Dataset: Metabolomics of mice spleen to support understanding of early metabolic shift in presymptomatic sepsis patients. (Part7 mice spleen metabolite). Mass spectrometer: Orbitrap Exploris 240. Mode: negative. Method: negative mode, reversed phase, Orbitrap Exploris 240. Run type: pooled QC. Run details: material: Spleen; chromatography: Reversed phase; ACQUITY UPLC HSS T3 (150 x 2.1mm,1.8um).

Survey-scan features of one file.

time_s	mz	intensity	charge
488	411.306	1.2e5	-
489	476.776	1.6e5	-
492	102.934	7.3e4	-
492	525.808	6.6e4	-
492	471.837	6.4e4	-
493	601.762	6.4e4	1
493	316.948	1.1e5	-
493	242.082	6.2e4	-
494	194.082	3.1e5	-
494	521.774	1.3e5	-
494	102.934	8.3e4	-
495	159.897	1.4e5	-
496	142.914	2.7e5	-
496	186.904	1.4e5	-
496	200.859	1.1e5	-
496	83.931	6.6e4	-
496	184.856	6.4e4	-
496	228.908	6.0e4	-
497	470.979	3.0e5	1
497	456.006	1.7e5	-
497	525.989	1.3e5	-
497	230.843	1.3e5	-
497	437.943	9.8e4	-
497	121.905	6.8e4	-
497	451.967	5.8e4	-
498	102.949	3.6e5	-
498	792.690	9.8e4	-
498	271.929	7.8e4	-
499	271.893	7.0e4	-
499	473.836	6.9e4	-
499	608.809	1.1e5	-
499	747.692	5.6e4	-
501	163.897	1.3e5	-
501	396.891	9.0e4	-
501	164.836	5.9e4	-
502	183.848	1.8e5	-
502	618.764	1.8e5	-
502	149.887	1.7e5	-
502	160.842	1.4e5	-
502	456.862	1.4e5	-
502	185.845	1.2e5	-
502	220.896	7.0e4	-
502	446.906	6.3e4	-
502	210.867	6.1e4	-
502	205.014	6.0e4	-
503	242.944	1.8e5	-
503	378.918	1.1e5	-
503	676.797	6.7e4	-
503	530.866	5.9e4	-
503	325.833	5.9e4	-
503	178.978	1.6e5	-
503	439.889	5.8e4	-
504	219.863	1.5e5	-
504	123.878	1.0e5	-
504	686.752	9.4e4	-
505	343.260	2.6e5	1
505	195.874	8.4e4	-
506	328.213	1.7e5	-
506	303.913	1.3e5	-
506	384.861	7.5e4	-
506	440.886	6.2e4	-
506	688.752	5.9e4	-
507	205.840	3.2e5	-
507	207.837	3.1e5	-
507	119.908	2.7e5	-
507	286.051	1.2e5	-
507	212.911	1.2e5	-
507	122.894	1.0e5	-
507	200.859	1.0e5	-
507	216.864	1.0e5	-
507	293.885	9.8e4	-
507	371.901	9.1e4	-
507	219.951	7.9e4	-
507	242.888	7.8e4	-
507	241.914	7.5e4	-
507	183.856	7.5e4	-
507	193.857	7.0e4	-
507	514.894	6.1e4	-
507	178.911	5.7e4	-
507	213.915	4.1e5	-
507	289.934	2.2e5	-
507	157.899	2.2e5	-
507	158.908	2.0e5	-
507	129.867	1.5e5	-
507	91.912	1.4e5	-
507	223.901	1.2e5	-
507	222.950	8.3e4	-
507	656.715	8.3e4	-
507	191.860	6.6e4	-
508	201.889	4.1e5	-
508	238.937	1.2e5	-
508	209.923	7.2e4	-
508	554.720	6.5e4	-
509	472.834	5.0e5	-
509	239.067	3.4e5	-
509	299.234	9.2e4	-
509	316.801	6.0e4	-
510	163.847	1.1e5	-
510	602.793	9.6e4	-
510	387.287	7.9e4	-
510	170.910	7.1e4	-
511	326.830	2.9e5	-
511	333.135	1.9e5	-
511	243.890	1.8e5	-
511	350.125	1.6e5	-
511	240.872	1.2e5	-
511	209.834	9.3e4	-
511	401.123	7.8e4	-
511	479.066	5.9e4	-
511	517.968	5.7e4	-
512	279.906	2.2e5	-
512	174.908	7.6e4	-
512	297.827	6.8e4	-
512	235.858	6.1e4	-
513	238.875	3.3e5	-
513	443.831	1.2e5	-
513	349.836	1.6e5	-
513	420.841	1.2e5	-
513	592.837	7.4e4	-
513	589.762	6.8e4	-
513	556.764	5.9e4	-
513	294.880	5.7e4	-
514	224.896	4.9e5	-
514	248.904	3.0e5	-
514	203.886	2.5e5	-
514	365.140	1.4e5	1
514	443.083	6.4e4	-
514	453.787	6.2e4	-
514	234.924	4.5e5	-
514	102.934	7.8e4	-
514	433.128	7.0e4	-
515	223.901	1.1e5	-
516	169.925	2.2e5	-
516	189.858	5.6e4	-
516	193.877	2.0e5	-
516	214.867	1.3e5	-
516	136.902	6.0e4	-
517	148.879	3.9e5	-
517	180.973	3.9e5	-
517	192.993	3.7e5	-
517	226.892	1.9e5	-
517	245.887	7.3e4	-
517	233.155	7.0e4	-
517	162.893	6.6e4	-
518	161.850	1.1e5	-
518	123.902	2.0e5	-
518	226.900	7.6e4	-
519	133.907	1.7e5	-
519	213.873	9.5e4	-
519	219.951	8.8e4	-
520	316.875	8.0e4	-
520	180.906	8.2e4	-
520	312.851	6.6e4	-
520	536.805	6.2e4	-
521	448.132	8.0e4	-
521	670.780	6.8e4	-
521	216.883	5.8e4	-
521	353.849	5.8e4	-
522	313.239	2.5e5	1
522	229.874	1.0e5	-
522	458.161	1.0e5	-
522	488.829	7.7e4	-
522	275.906	6.9e4	-
522	210.884	6.7e4	-
522	524.849	1.1e5	-
523	247.902	8.3e4	-
523	173.909	7.4e4	-
524	114.918	1.0e5	-
524	190.934	7.1e4	-
524	326.903	3.8e5	1
524	203.906	2.5e5	-
524	228.846	1.5e5	-
524	150.877	1.3e5	-
524	219.951	6.7e4	-
525	233.861	7.9e4	-
526	171.947	6.3e4	-
526	174.926	5.8e4	-
528	559.176	2.2e5	-
528	569.206	1.7e5	1
528	255.929	1.4e5	-
528	793.136	1.3e5	-
528	761.198	1.1e5	1
528	390.907	1.1e5	-
528	300.920	9.2e4	-
528	229.937	8.8e4	-
528	248.922	6.9e4	-
528	633.227	6.5e4	-
528	544.204	6.0e4	-
528	579.218	3.1e5	1
528	456.304	2.2e5	-
528	615.268	2.0e5	1
528	539.172	1.9e5	-
528	110.976	1.6e5	-
528	620.223	1.4e5	1
528	217.953	1.1e5	-
528	203.087	1.1e5	-
528	555.239	9.4e4	-
528	555.196	8.6e4	-
528	655.165	8.5e4	1
528	185.947	8.4e4	-
528	553.213	6.6e4	-
528	683.256	6.5e4	-
528	455.313	6.3e4	-
528	755.181	6.2e4	-
528	293.179	6.0e4	-
528	669.161	5.9e4	-
529	912.507	4.8e5	1
529	552.234	4.4e5	1
529	657.161	4.1e5	1
529	923.544	3.8e5	1
529	693.211	3.2e5	1
529	541.263	3.2e5	1
529	559.237	3.0e5	1
529	421.226	2.8e5	1
529	410.299	2.7e5	-
529	725.148	2.3e5	1
529	609.251	1.9e5	-
529	527.276	1.9e5	1
529	496.284	1.8e5	-
529	913.588	1.7e5	1
529	265.148	1.7e5	-
529	703.166	1.7e5	1
529	565.239	1.5e5	1
529	560.182	1.5e5	-
529	737.498	1.5e5	-
529	91.514	1.5e5	-
529	523.290	1.4e5	-
529	494.229	1.4e5	-
529	647.206	1.3e5	-
529	136.863	1.3e5	-
529	574.146	1.3e5	-
529	598.239	1.1e5	1
529	709.466	1.1e5	-
529	557.197	1.1e5	-
529	677.238	1.0e5	-
529	469.264	9.8e4	1
529	572.147	9.7e4	-
529	102.934	9.0e4	-
529	561.174	9.0e4	-
529	551.197	8.6e4	-
529	495.267	8.3e4	-
529	562.180	8.0e4	-
529	647.132	8.0e4	-
529	442.166	7.9e4	-
529	569.306	7.5e4	-
529	353.200	7.2e4	-
529	615.194	6.7e4	-
529	839.139	6.5e4	-
529	554.195	6.1e4	-
530	312.172	3.0e5	-
530	624.215	2.1e5	-
530	501.202	1.9e5	-
530	403.953	1.8e5	-
530	715.200	1.3e5	-
530	549.201	1.2e5	-
530	692.204	1.2e5	-
530	509.235	9.3e4	-
530	687.193	7.9e4	-
530	611.155	6.5e4	-
530	102.949	4.1e5	-
530	455.188	1.1e5	-
530	393.250	9.1e4	-
531	446.162	1.6e5	1
532	436.132	1.4e5	-
532	394.152	1.1e5	-
532	472.109	6.6e4	-
532	445.149	6.2e4	-
532	377.162	1.1e5	-
533	219.950	7.7e4	-
536	544.998	1.7e5	1
536	530.025	1.3e5	-
536	511.962	7.6e4	-
536	600.007	7.4e4	-
537	379.156	2.7e5	1
537	396.146	1.1e5	-
537	457.099	9.6e4	-
537	525.087	8.5e4	-
537	661.062	6.5e4	-
538	447.144	1.1e5	-
538	353.849	6.4e4	-
539	593.074	6.8e4	-
539	204.018	5.8e4	-
543	408.101	2.3e5	1
543	418.130	1.7e5	-
543	398.072	1.4e5	-
543	400.069	6.1e4	-
544	482.138	1.3e5	-
544	128.878	1.1e5	-
544	508.086	6.0e4	-
544	421.188	5.8e4	-
545	393.249	4.1e5	1
545	92.920	8.2e4	-
545	495.115	2.7e5	1
545	459.139	2.6e5	1
545	514.148	1.6e5	-
545	550.125	7.9e4	-
545	434.137	7.0e4	-
545	738.022	5.9e4	-
545	476.104	5.7e4	-
545	510.083	5.7e4	-
546	455.188	6.2e4	-
547	462.878	8.4e4	-
549	443.332	1.7e5	1
549	223.901	1.1e5	-
549	542.249	1.1e5	-
549	532.220	1.1e5	-
549	102.934	7.8e4	-
551	119.908	2.8e5	-
551	219.951	1.1e5	-
551	489.214	2.2e5	-
551	557.202	1.2e5	-
551	506.204	1.1e5	-
551	635.145	7.2e4	-
554	384.935	5.6e4	-
555	102.934	8.0e4	-
556	408.101	3.6e5	1
556	709.991	1.4e5	-
556	418.130	1.2e5	-
556	480.103	1.1e5	-
556	373.204	1.1e5	-
556	510.133	1.0e5	-
556	699.962	9.3e4	-
556	431.107	7.9e4	-
556	520.162	7.2e4	-
556	423.075	7.2e4	-
556	564.061	7.0e4	-
556	402.066	6.7e4	-
556	316.801	6.1e4	-
556	470.074	5.8e4	-
556	421.079	2.3e5	-
556	434.049	8.9e4	-
556	436.046	6.0e4	-
558	223.902	1.0e5	-
558	250.145	8.3e4	-
560	146.931	7.2e4	-
561	485.279	3.9e5	1
561	241.914	8.9e4	-
561	174.926	6.5e4	-
561	158.939	6.4e4	-
564	223.902	1.2e5	-
564	794.085	6.2e4	-
565	529.306	2.9e5	1
566	361.167	7.2e4	-
566	378.157	6.9e4	-
566	482.166	3.5e5	1
566	492.195	3.0e5	1
566	505.173	1.1e5	-
566	539.103	8.5e4	-
566	675.078	6.7e4	-
567	393.172	2.7e5	1
567	461.159	1.2e5	-
567	410.162	8.2e4	-
568	471.115	8.6e4	-
568	515.201	7.6e4	-
568	502.224	1.1e5	-
568	478.777	5.9e4	-
569	573.332	2.0e5	1
570	210.867	5.7e4	-
573	617.358	1.2e5	-
574	666.060	6.1e4	-
574	219.846	6.2e4	-
575	661.384	7.3e4	-
577	223.901	1.2e5	-
581	212.921	5.8e4	-
587	102.934	7.9e4	-
589	462.878	8.8e4	-
598	349.867	5.8e4	-
599	606.039	3.1e5	1
599	596.010	1.9e5	1
602	588.331	2.4e5	1
602	564.331	1.3e5	1
602	407.188	1.3e5	-
602	341.076	8.2e4	-
603	328.098	3.1e5	1
603	380.070	6.2e4	-
603	390.098	6.0e4	-
607	219.951	1.1e5	-
607	175.962	7.0e4	-
609	223.902	1.4e5	-
610	622.761	5.7e4	-
611	183.856	1.1e5	-
616	381.232	3.6e5	1
616	241.914	8.8e4	-
617	102.934	8.4e4	-
626	219.951	1.1e5	-
626	121.905	1.0e5	-
628	425.258	2.4e5	1
634	212.921	6.3e4	-
635	200.859	9.3e4	-
636	469.284	1.4e5	-
644	513.311	1.1e5	-
645	223.902	1.3e5	-
646	241.914	8.6e4	-
647	200.859	9.8e4	-
647	312.837	6.4e4	-
648	321.211	9.1e4	-
663	102.949	3.8e5	-
664	462.878	8.8e4	-
666	200.859	1.1e5	-
666	241.914	9.8e4	-
